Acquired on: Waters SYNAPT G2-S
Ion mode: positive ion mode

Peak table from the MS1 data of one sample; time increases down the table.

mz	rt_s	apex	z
515.261	595	6.8e2	-
470.523	596	5.8e2	-
360.195	597	5.7e2	-
553.218	597	8.5e2	-
239.673	597	6.3e2	-
461.198	597	7.8e2	-
499.253	597	6.5e2	-
422.202	597	6.0e2	-
571.277	599	7.7e2	-
656.024	601	6.1e2	-
606.016	601	8.2e2	-
215.090	601	7.2e2	-
499.259	601	7.0e2	-
472.520	601	6.4e2	-
1196.003	601	5.7e2	-
336.028	602	6.2e2	-
608.015	602	5.8e2	-
269.165	602	6.2e2	-
363.137	602	6.2e2	-
445.223	602	5.8e2	-
504.248	603	9.7e2	-
447.019	603	5.9e2	-
548.259	604	8.1e2	-
515.255	605	5.7e2	-
176.115	605	8.8e2	-
1193.997	605	7.6e2	-
559.283	606	9.5e2	-
326.189	606	8.4e2	-
284.178	606	6.6e2	-
337.190	607	5.8e2	-
503.238	607	8.3e2	-
656.019	608	8.1e2	-
603.017	608	7.0e2	-
448.242	608	6.3e2	-
445.202	608	6.7e2	-
712.011	608	9.3e2	-
530.268	608	6.2e2	-
215.091	608	1.0e3	-
227.158	608	9.4e2	-
365.227	610	5.7e2	-
